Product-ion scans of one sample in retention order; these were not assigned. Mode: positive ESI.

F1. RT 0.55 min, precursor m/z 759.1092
121.0640 [25], 138.0910 [52], 139.0935 [7], 142.0947 [5], 245.9451 [4]
393.9694 [6], 475.9974 [6], 622.0273 [100], 623.0336 [19], 624.0358 [6]

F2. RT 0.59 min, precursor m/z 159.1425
86.0604 [19], 86.0983 [73], 90.9489 [12], 116.0724 [22], 117.9334 [12]
125.0023 [36], 142.1209 [100], 143.0149 [10], 145.9358 [10], 153.9566 [36]

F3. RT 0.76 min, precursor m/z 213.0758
95.0587 [10], 125.0743 [10], 151.0847 [13], 166.0900 [25], 168.0567 [17]
178.9744 [9], 186.0841 [9], 194.1053 [10], 202.0517 [10], 213.0779 [100]

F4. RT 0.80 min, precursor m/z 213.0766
84.9592 [6], 102.9708 [7], 119.9228 [5], 125.9912 [5], 152.9956 [11]
168.0569 [19], 180.8144 [6], 195.0730 [13], 196.1088 [11], 213.0770 [100]

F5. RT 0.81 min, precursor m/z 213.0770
84.9601 [15], 125.9843 [13], 128.0465 [9], 149.0156 [7], 164.9604 [6]
169.0520 [8], 169.0997 [7], 170.0704 [10], 195.0735 [6], 213.0784 [100]

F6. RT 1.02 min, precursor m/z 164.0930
103.0559 [4], 120.0816 [100], 131.0480 [6], 149.0585 [5], 164.0917 [11]

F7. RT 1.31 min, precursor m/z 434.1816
241.1750 [73], 244.1853 [64], 255.0206 [61], 274.1672 [73], 280.1302 [73]
290.1775 [70], 312.0887 [100], 323.1544 [66], 346.3865 [80], 350.1611 [61]

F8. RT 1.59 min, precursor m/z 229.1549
90.9444 [55], 142.1181 [28], 146.9683 [26], 179.0594 [21], 181.9490 [57]
186.9497 [36], 195.0357 [36], 227.0706 [64], 229.1524 [100]

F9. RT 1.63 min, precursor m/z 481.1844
219.1355 [6], 229.0337 [8], 241.1225 [6], 265.0052 [9], 338.1126 [9]
351.0372 [7], 403.0274 [12], 405.0688 [12], 411.9872 [8], 481.1907 [100]

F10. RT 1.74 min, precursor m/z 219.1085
83.0489 [15], 116.0024 [10], 125.0496 [11], 159.0700 [12], 172.1333 [14]
183.0486 [14], 189.9224 [8], 217.0774 [23], 217.1048 [100], 219.1124 [65]

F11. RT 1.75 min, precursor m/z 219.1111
111.0418 [12], 139.0651 [9], 144.1018 [10], 176.0686 [15], 177.0197 [12]
193.0600 [12], 196.0151 [17], 196.9223 [11], 217.1050 [100], 219.1135 [77]

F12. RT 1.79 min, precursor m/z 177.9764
87.0449 [31], 117.0502 [35], 119.0307 [31], 119.0481 [100], 119.0881 [38]
128.9508 [25], 154.9444 [51], 154.9660 [31], 158.9595 [31], 167.0225 [32]

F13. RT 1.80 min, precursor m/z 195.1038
86.0974 [4], 89.0603 [100], 107.0729 [9], 133.0858 [50], 151.0963 [10]
177.1132 [15], 178.1176 [4]

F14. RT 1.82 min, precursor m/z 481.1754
161.0022 [53], 233.0741 [74], 241.0586 [53], 281.7069 [71], 303.0141 [62]
371.0094 [100], 388.2331 [68], 404.8516 [56], 445.3018 [65], 463.1556 [53]

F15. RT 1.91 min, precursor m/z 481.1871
95.0863 [10], 126.0935 [8], 159.0221 [11], 253.0827 [7], 349.9907 [10]
361.1549 [9], 375.2465 [14], 458.1769 [8], 479.1817 [8], 481.1922 [100]

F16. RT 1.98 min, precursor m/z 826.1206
188.0692 [29], 205.0952 [8], 206.0988 [5], 393.9650 [8], 477.9901 [5]
481.1827 [4], 540.0050 [6], 558.0097 [7], 622.0285 [100], 623.0282 [15]

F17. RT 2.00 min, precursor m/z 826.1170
146.0589 [6], 170.0565 [5], 188.0694 [22], 189.0741 [7], 205.0961 [31]
393.9692 [7], 540.0075 [18], 622.0293 [100], 623.0324 [17]

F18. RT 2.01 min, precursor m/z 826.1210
188.0704 [23], 205.0963 [35], 540.0088 [7], 622.0297 [100], 623.0320 [15]
624.0284 [5]

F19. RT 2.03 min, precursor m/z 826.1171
146.0597 [5], 188.0683 [18], 205.0960 [26], 622.0291 [100], 623.0365 [10]

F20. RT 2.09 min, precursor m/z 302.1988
102.0922 [100], 138.1001 [20], 149.0678 [30], 155.0305 [20], 185.1679 [63]
187.1047 [21], 189.1349 [30], 254.0951 [22], 274.1390 [30], 275.0681 [23]

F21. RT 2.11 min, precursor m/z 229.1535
86.0974 [100], 116.0714 [68], 118.0843 [9], 170.1140 [5], 185.1635 [9]
204.9642 [6], 220.0153 [4], 229.1526 [77]

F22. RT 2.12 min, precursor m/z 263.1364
87.1010 [9], 185.0196 [4], 252.7520 [5], 261.1275 [100], 263.1381 [41]

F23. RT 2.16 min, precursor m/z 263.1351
261.1305 [100], 263.1336 [21]

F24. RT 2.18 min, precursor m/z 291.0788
139.0512 [8], 166.0830 [9], 196.0583 [13], 220.0965 [8], 231.0825 [10]
233.0696 [9], 272.1233 [8], 289.0888 [100], 289.1780 [9], 291.0812 [52]

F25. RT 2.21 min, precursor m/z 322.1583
257.1382 [5], 267.1122 [4], 295.1011 [6], 300.0957 [5], 303.1400 [100]
304.1423 [15], 305.2685 [4], 322.1555 [29]

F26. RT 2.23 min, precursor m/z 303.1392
85.1036 [10], 142.0493 [8], 161.0696 [14], 198.1083 [9], 255.9157 [11]
256.1345 [8], 259.1359 [8], 265.1459 [9], 275.1155 [21], 303.1421 [100]

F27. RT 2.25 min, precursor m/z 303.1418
105.0694 [8], 122.0563 [9], 129.1071 [15], 130.1055 [9], 186.0612 [10]
200.0729 [11], 223.0905 [8], 281.1606 [9], 283.0682 [10], 303.1420 [100]

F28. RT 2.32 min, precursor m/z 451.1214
213.1330 [5], 219.1555 [5], 230.0734 [5], 232.1428 [6], 276.0744 [6]
319.1484 [7], 331.1700 [15], 388.1967 [6], 449.2329 [9], 451.1205 [100]

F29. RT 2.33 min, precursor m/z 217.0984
134.0634 [11], 136.0844 [10], 144.0807 [92], 171.0299 [14], 185.0512 [6]
187.8268 [6], 193.0633 [6], 199.0034 [11], 214.1015 [6], 217.0998 [100]

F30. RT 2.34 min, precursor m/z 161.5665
81.0703 [18], 114.0397 [16], 117.0368 [15], 126.0443 [38], 135.0514 [25]
139.0517 [100], 140.0568 [18], 145.0226 [16], 146.0209 [14], 148.0565 [74]

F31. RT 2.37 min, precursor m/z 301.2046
89.0605 [25], 133.0857 [30], 177.1116 [12], 283.1740 [100], 284.1779 [12]

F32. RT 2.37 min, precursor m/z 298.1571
87.0452 [5], 89.0608 [49], 103.0391 [37], 131.0701 [12], 133.0857 [40]
175.0955 [11], 177.1114 [20], 195.1221 [5], 251.1480 [5], 283.1748 [100]

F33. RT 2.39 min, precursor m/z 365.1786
107.0553 [11], 120.0788 [17], 122.0609 [9], 191.1181 [8], 251.0822 [16]
287.0816 [9], 321.1223 [38], 347.1624 [39], 363.1629 [56], 365.1787 [100]

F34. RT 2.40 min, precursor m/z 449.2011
86.0975 [6], 121.0744 [6], 133.0567 [6], 183.0795 [6], 218.0809 [7]
237.1022 [6], 256.0927 [6], 413.1359 [7], 434.2049 [11], 449.1995 [100]

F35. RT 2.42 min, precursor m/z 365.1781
222.1228 [9], 233.0284 [11], 261.0058 [8], 309.1768 [9], 342.0959 [8]
347.1656 [51], 347.2841 [8], 363.0423 [8], 363.1665 [18], 365.1769 [100]

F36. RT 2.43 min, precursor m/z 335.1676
107.0879 [7], 195.0876 [8], 295.1478 [8], 303.1398 [51], 312.0934 [8]
317.1633 [8], 331.2053 [8], 333.1116 [12], 333.1409 [11], 335.1674 [100]

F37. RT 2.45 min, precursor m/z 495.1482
156.0728 [4], 171.0950 [4], 239.0825 [7], 243.2388 [5], 290.9924 [4]
334.1581 [5], 375.2065 [15], 442.0836 [4], 492.2125 [5], 495.1505 [100]

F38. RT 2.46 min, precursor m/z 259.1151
99.0424 [5], 115.0023 [6], 129.0735 [7], 147.1150 [6], 179.0591 [12]
187.9966 [6], 199.0345 [6], 235.0487 [9], 236.0502 [5], 259.1124 [100]

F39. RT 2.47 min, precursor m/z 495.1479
186.0971 [5], 205.0574 [4], 239.0879 [4], 353.0476 [3], 375.1968 [18]
419.0868 [4], 450.8287 [4], 493.1467 [4], 493.2329 [24], 495.1473 [100]

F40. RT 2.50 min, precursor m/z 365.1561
363.1607 [89], 365.1569 [100]

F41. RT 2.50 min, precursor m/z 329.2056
89.0607 [98], 90.0639 [6], 133.0857 [100], 134.0889 [9], 177.1114 [43]
178.1152 [6], 221.1381 [7], 239.1478 [7], 283.1746 [7], 327.2008 [89]

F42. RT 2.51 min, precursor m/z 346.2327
89.0607 [42], 133.0859 [44], 134.0900 [4], 177.1122 [18], 183.0777 [4]
221.1381 [4], 327.2004 [100], 328.2036 [29], 344.2275 [5]

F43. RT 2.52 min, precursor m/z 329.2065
89.0605 [92], 90.0645 [6], 133.0858 [100], 134.0891 [10], 177.1112 [43]
178.1148 [4], 221.1374 [6], 239.1481 [7], 283.1750 [7], 327.2007 [94]

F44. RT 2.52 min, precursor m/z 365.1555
305.1573 [14], 363.1615 [100], 365.1585 [22]

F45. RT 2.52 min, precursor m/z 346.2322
89.0605 [39], 133.0856 [44], 134.0890 [5], 177.1115 [19], 183.0776 [4]
327.2007 [100], 328.2035 [28], 329.2055 [4], 344.2281 [6]

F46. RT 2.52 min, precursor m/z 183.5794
97.9709 [10], 123.0822 [8], 126.0441 [33], 139.0519 [39], 145.0188 [9]
148.0587 [26], 159.9660 [14], 161.0650 [100], 163.0248 [21], 181.0378 [16]

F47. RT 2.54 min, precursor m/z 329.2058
89.0603 [95], 133.0858 [100], 134.0890 [10], 177.1126 [51], 178.1163 [6]
221.1359 [9], 239.1484 [10], 283.1739 [9], 327.2003 [93], 329.2062 [7]

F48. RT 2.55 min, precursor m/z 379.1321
155.0683 [5], 319.1336 [12], 377.1414 [100], 379.1347 [52]

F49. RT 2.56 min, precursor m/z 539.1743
235.1134 [3], 243.1089 [4], 297.0632 [3], 419.2186 [9], 437.2305 [4]
438.2437 [3], 508.0604 [3], 537.1744 [10], 537.2596 [4], 539.1741 [100]

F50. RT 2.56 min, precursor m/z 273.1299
107.0532 [4], 117.0732 [4], 160.0980 [3], 167.0118 [4], 210.1459 [4]
213.0675 [4], 214.1820 [4], 233.0111 [4], 239.1086 [5], 273.1302 [100]

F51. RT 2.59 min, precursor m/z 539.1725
184.0999 [3], 188.1108 [3], 362.1182 [3], 377.1443 [4], 419.2253 [5]
437.2383 [3], 473.2169 [3], 523.1824 [3], 537.2412 [4], 539.1738 [100]

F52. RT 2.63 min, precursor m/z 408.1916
87.0435 [3], 133.0831 [3], 137.1042 [3], 160.0792 [4], 275.1039 [3]
297.7141 [3], 319.1360 [5], 363.1566 [10], 379.1598 [4], 408.1901 [100]

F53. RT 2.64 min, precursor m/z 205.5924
126.0444 [9], 135.0471 [9], 139.0521 [26], 145.0187 [9], 148.0595 [16]
161.0640 [87], 163.0287 [25], 181.0362 [11], 183.0782 [100], 189.0434 [24]

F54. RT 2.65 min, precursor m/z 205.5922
119.0001 [5], 139.0522 [16], 140.0542 [6], 148.0547 [14], 161.0648 [93]
163.0271 [26], 181.0394 [16], 183.0780 [100], 184.0744 [8], 189.0447 [14]

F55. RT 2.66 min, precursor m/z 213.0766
139.0417 [12], 147.0390 [24], 148.0577 [13], 152.0559 [10], 169.0548 [10]
183.0774 [48], 191.0671 [12], 205.0152 [13], 207.0486 [13], 213.0767 [100]

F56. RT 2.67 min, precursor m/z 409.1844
349.1827 [11], 407.1884 [100], 409.1875 [11]

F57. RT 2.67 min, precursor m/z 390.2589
89.0606 [39], 133.0857 [44], 177.1122 [18], 221.1376 [5], 283.1732 [4]
371.2271 [100], 372.2307 [25], 388.2538 [18]

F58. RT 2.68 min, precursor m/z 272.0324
92.0505 [12], 108.0446 [15], 116.0277 [4], 156.0111 [100], 157.0131 [7]
272.0338 [5]

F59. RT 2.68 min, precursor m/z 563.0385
271.0278 [6], 293.0114 [100], 294.0158 [11], 312.0329 [4], 481.2627 [33]
482.2618 [9]

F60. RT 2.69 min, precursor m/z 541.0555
156.0109 [67], 271.0313 [100], 272.0332 [12], 273.0280 [7], 459.2815 [11]

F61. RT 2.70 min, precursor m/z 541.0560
156.0114 [45], 271.0299 [100], 272.0320 [14], 273.0249 [6]

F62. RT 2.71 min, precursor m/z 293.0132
123.1191 [6], 150.0451 [8], 177.0228 [9], 213.0586 [8], 228.1037 [6]
237.1114 [7], 288.1291 [7], 291.0981 [8], 291.1672 [11], 293.0128 [100]

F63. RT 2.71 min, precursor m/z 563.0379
89.0602 [8], 293.0130 [100], 294.0190 [17], 408.2043 [5], 479.7172 [6]
481.2574 [14], 482.2655 [5], 514.0081 [5], 529.1920 [5], 549.2570 [8]

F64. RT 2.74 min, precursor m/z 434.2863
89.0607 [35], 133.0860 [36], 177.1115 [19], 221.1374 [6], 415.2535 [100]
416.2575 [22], 417.2610 [5], 432.2802 [30]

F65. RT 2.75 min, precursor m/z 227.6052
139.0501 [9], 145.0190 [23], 148.0564 [9], 152.0612 [11], 161.0651 [45]
163.0271 [33], 183.0780 [66], 189.0445 [11], 205.0906 [100], 207.0539 [43]

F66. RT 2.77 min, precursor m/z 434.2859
89.0605 [35], 133.0858 [36], 177.1113 [20], 221.1376 [6], 415.2532 [100]
416.2565 [21], 417.2592 [5], 432.2798 [32]

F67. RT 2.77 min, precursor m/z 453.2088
393.2087 [11], 451.2143 [100], 453.2114 [19]

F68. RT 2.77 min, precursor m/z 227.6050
145.0183 [18], 148.0567 [12], 161.0648 [55], 163.0270 [22], 174.0680 [11]
181.0390 [14], 183.0812 [11], 189.0478 [11], 205.0908 [100], 207.0533 [39]

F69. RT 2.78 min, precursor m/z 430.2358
89.0608 [42], 103.0395 [16], 133.0860 [45], 147.0654 [4], 177.1118 [24]
221.1381 [7], 415.2533 [100], 416.2577 [12]

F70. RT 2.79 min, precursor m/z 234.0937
139.0531 [16], 147.0377 [14], 161.0665 [22], 163.0231 [7], 168.0538 [11]
183.0764 [11], 205.0911 [24], 206.0917 [11], 207.0563 [7], 234.0937 [100]

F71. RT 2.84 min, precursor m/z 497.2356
495.2411 [70], 497.2362 [100]

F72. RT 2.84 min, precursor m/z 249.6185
139.0500 [25], 145.0168 [24], 161.0635 [27], 163.0282 [19], 183.0776 [38]
189.0434 [19], 205.0903 [31], 207.0546 [44], 227.1051 [100], 233.0686 [35]

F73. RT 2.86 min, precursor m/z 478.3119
89.0606 [44], 133.0858 [47], 177.1113 [23], 221.1378 [7], 249.1168 [4]
265.1634 [5], 459.2798 [100], 460.2831 [25], 461.2832 [5], 476.3062 [51]

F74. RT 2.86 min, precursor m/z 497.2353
437.2350 [11], 495.2408 [100], 497.2361 [35]

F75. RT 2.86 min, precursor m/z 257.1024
138.0311 [40], 147.0376 [85], 160.0445 [57], 161.0675 [66], 174.0727 [39]
182.0572 [38], 196.0852 [39], 205.0123 [50], 234.0955 [53], 257.1039 [100]

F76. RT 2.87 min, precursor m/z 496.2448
437.2356 [53], 438.2411 [10], 496.2447 [100]

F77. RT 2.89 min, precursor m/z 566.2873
133.0857 [2], 178.1124 [2], 325.1763 [2], 354.2153 [3], 495.2473 [3]
547.3300 [4], 564.2265 [2], 564.3019 [4], 564.3486 [3], 566.2859 [100]

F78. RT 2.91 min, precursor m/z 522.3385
89.0606 [31], 133.0859 [38], 177.1117 [19], 221.1382 [6], 265.1634 [4]
503.3061 [100], 504.3100 [23], 505.3137 [5], 520.3329 [96], 522.3395 [5]

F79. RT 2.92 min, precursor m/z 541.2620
89.0608 [3], 539.2680 [48], 541.2618 [100]

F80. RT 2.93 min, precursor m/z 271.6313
161.0647 [30], 163.0279 [29], 183.0778 [22], 189.0442 [20], 205.0900 [22]
207.0543 [48], 227.1048 [28], 233.0688 [41], 249.1179 [100], 251.0788 [42]

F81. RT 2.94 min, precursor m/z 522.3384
89.0607 [32], 133.0859 [39], 177.1116 [20], 221.1381 [7], 265.1632 [5]
503.3064 [100], 504.3096 [23], 505.3112 [5], 520.3328 [95], 522.3382 [5]

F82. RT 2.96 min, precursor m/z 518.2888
89.0607 [35], 103.0394 [13], 131.0704 [4], 133.0857 [48], 177.1107 [24]
191.0898 [4], 221.1376 [8], 309.1897 [5], 503.3058 [100], 504.3086 [15]

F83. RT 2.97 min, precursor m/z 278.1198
86.0969 [28], 139.0521 [22], 174.0726 [18], 183.0753 [17], 203.0750 [19]
205.0945 [21], 207.0585 [16], 227.1035 [21], 249.1144 [17], 278.1185 [100]

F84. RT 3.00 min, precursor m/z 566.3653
89.0607 [24], 133.0859 [28], 177.1120 [14], 221.1376 [5], 547.3331 [66]
548.3362 [16], 564.3591 [100], 566.3641 [6]

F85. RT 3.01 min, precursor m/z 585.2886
583.2930 [64], 585.2886 [100]

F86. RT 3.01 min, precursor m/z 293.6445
163.0267 [22], 205.0906 [24], 207.0534 [32], 218.1005 [24], 227.1043 [22]
233.0684 [33], 249.1185 [27], 251.0795 [51], 271.1311 [100], 277.0936 [32]

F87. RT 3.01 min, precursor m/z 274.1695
80.0553 [15], 89.0606 [100], 102.0683 [30], 111.0746 [12], 124.0800 [19]
133.0859 [49], 134.0890 [9], 146.0935 [9], 155.0987 [27], 177.1113 [27]

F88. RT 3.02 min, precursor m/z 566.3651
89.0606 [22], 133.0859 [26], 177.1113 [14], 221.1375 [5], 547.3322 [67]
548.3350 [16], 549.3377 [4], 564.3589 [100], 566.3640 [6]

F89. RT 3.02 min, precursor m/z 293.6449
161.0638 [23], 163.0270 [16], 183.0769 [14], 189.0431 [18], 207.0504 [22]
233.0688 [29], 249.1165 [24], 251.0805 [52], 271.1309 [100], 277.0939 [22]

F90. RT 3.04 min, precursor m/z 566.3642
89.0608 [29], 133.0863 [36], 177.1121 [13], 221.1380 [4], 547.3326 [69]
548.3360 [18], 549.3382 [4], 564.3585 [100], 566.3649 [6]

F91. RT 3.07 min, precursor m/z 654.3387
89.0617 [3], 133.0831 [2], 177.1142 [2], 202.0802 [3], 226.1574 [2]
315.1558 [2], 395.8266 [2], 591.3616 [4], 652.4160 [4], 654.3391 [100]

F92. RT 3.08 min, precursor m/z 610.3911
89.0607 [19], 133.0857 [22], 177.1116 [11], 591.3582 [45], 592.3615 [13]
608.3851 [100], 610.3904 [8]

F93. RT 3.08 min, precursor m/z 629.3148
315.1554 [3], 627.3199 [49], 629.3144 [100]

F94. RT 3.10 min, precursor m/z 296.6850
80.0558 [12], 89.0611 [100], 102.0699 [11], 111.0734 [11], 124.0787 [18]
133.0855 [82], 155.0977 [17], 175.0954 [6], 177.1104 [18], 221.1344 [7]

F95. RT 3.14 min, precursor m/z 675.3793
133.0839 [7], 672.3464 [10], 673.3405 [100]

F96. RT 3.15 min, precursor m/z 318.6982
80.0559 [15], 89.0606 [100], 102.0682 [23], 111.0735 [6], 124.0809 [24]
133.0859 [93], 146.0942 [12], 155.0991 [26], 177.1118 [42], 221.1372 [7]

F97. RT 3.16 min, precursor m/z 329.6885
89.0607 [100], 133.0853 [58], 134.0893 [6], 144.0770 [71], 166.0897 [48]
175.0944 [5], 177.1115 [30], 188.1030 [42], 210.1177 [10], 283.1746 [11]

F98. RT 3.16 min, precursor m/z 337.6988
89.0604 [100], 133.0858 [44], 144.0769 [28], 166.0894 [64], 188.1034 [46]
207.0531 [30], 251.0802 [41], 277.0961 [42], 315.1562 [63], 329.1862 [28]

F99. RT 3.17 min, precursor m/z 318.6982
80.0564 [12], 89.0605 [100], 102.0688 [24], 124.0807 [30], 133.0857 [87]
146.0935 [11], 155.0989 [25], 177.1117 [37], 199.1251 [7], 221.1387 [9]

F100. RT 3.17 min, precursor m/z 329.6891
89.0610 [100], 133.0859 [69], 144.0779 [46], 166.0904 [59], 177.1115 [34]
188.1049 [33], 210.1173 [12], 221.1368 [7], 283.1725 [12], 295.0922 [6]

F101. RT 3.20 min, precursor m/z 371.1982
87.0447 [24], 89.0624 [91], 99.0421 [29], 133.0848 [100], 177.1131 [23]
188.0992 [21], 242.9780 [17], 244.0759 [16], 262.1358 [19], 286.1747 [16]

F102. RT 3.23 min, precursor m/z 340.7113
80.0563 [15], 89.0606 [100], 102.0681 [24], 124.0811 [23], 133.0862 [96]
146.0934 [18], 155.0995 [27], 177.1116 [49], 199.1260 [8], 221.1369 [13]

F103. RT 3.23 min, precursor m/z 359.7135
89.0607 [100], 133.0857 [65], 144.0780 [60], 166.0903 [66], 177.1106 [36]
188.1018 [43], 210.1152 [29], 232.1276 [18], 337.1694 [18], 351.1998 [32]

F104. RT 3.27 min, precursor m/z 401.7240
87.0452 [35], 89.0615 [85], 99.0445 [40], 133.0850 [49], 217.1224 [26]
252.1245 [36], 274.1414 [35], 308.1244 [23], 393.2108 [100], 393.7162 [30]

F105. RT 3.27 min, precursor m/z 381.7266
89.0606 [100], 133.0858 [67], 144.0770 [30], 166.0901 [46], 177.1121 [27]
188.1023 [41], 210.1152 [32], 232.1286 [24], 373.2128 [46], 373.7187 [14]

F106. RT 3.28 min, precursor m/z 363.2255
80.0559 [15], 89.0607 [100], 102.0684 [21], 124.0802 [20], 133.0859 [97]
146.0947 [10], 155.0992 [26], 177.1120 [49], 199.1250 [9], 221.1375 [12]

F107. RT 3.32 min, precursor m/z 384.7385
80.0557 [12], 89.0604 [94], 102.0680 [20], 124.0809 [19], 133.0858 [100]
146.0936 [8], 155.0990 [25], 177.1115 [51], 199.1246 [13], 221.1369 [12]

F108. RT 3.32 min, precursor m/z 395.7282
87.0460 [9], 89.0608 [100], 90.0638 [10], 133.0856 [74], 144.0769 [52]
166.0892 [57], 177.1118 [40], 188.1019 [34], 210.1148 [22], 221.1370 [17]

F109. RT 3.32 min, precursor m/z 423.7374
89.0585 [40], 133.0848 [86], 175.0931 [34], 177.1096 [42], 239.1469 [35]
252.1270 [40], 274.1379 [33], 393.2094 [65], 412.7510 [39], 415.2303 [100]

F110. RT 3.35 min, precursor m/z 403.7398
89.0609 [100], 133.0852 [81], 144.0773 [24], 166.0901 [62], 177.1130 [46]
188.1029 [45], 210.1165 [33], 232.1281 [28], 254.1425 [19], 395.2263 [73]

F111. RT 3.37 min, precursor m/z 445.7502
89.0612 [87], 133.0861 [74], 177.1108 [23], 347.1715 [16], 349.1775 [17]
426.2486 [40], 426.7440 [16], 437.2386 [100], 437.7384 [39], 444.2104 [18]

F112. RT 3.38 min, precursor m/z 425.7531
89.0606 [100], 133.0860 [87], 144.0770 [32], 166.0901 [39], 177.1116 [42]
188.1032 [45], 210.1161 [30], 232.1288 [30], 417.2402 [69], 417.7432 [30]

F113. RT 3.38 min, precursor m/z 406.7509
80.0563 [15], 87.0450 [9], 89.0607 [95], 102.0683 [16], 124.0812 [18]
133.0860 [100], 155.0994 [31], 177.1123 [52], 199.1243 [11], 221.1371 [15]

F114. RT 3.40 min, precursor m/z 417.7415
89.0608 [100], 90.0636 [10], 133.0854 [66], 144.0763 [35], 166.0896 [37]
177.1122 [29], 188.1023 [30], 210.1159 [22], 221.1342 [15], 232.1325 [12]

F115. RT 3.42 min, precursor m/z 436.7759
89.0605 [96], 133.0854 [100], 155.0993 [21], 166.0897 [27], 177.1120 [57]
188.1027 [19], 199.1253 [20], 210.1154 [15], 221.1372 [30], 435.2214 [20]

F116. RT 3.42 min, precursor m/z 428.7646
80.0567 [14], 87.0445 [10], 89.0607 [95], 102.0682 [15], 124.0803 [25]
133.0858 [100], 155.0993 [30], 177.1119 [42], 199.1258 [16], 221.1393 [19]

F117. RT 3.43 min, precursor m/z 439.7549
89.0607 [100], 133.0860 [77], 144.0781 [33], 166.0910 [46], 175.0941 [11]
177.1112 [47], 188.1028 [39], 210.1154 [25], 221.1365 [14], 232.1300 [24]

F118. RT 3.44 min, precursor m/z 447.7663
89.0607 [100], 133.0855 [68], 144.0749 [13], 166.0910 [22], 177.1129 [27]
188.1030 [38], 210.1166 [27], 221.1407 [17], 428.2612 [14], 439.2516 [45]

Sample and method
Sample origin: Homo sapiens
Acquired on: maXis impact HD
Run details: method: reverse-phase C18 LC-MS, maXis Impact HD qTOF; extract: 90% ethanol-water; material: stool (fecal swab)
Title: American Gut Phase 1 - Metabolomics
Keywords: human, stool, fecal, metabolome
Repository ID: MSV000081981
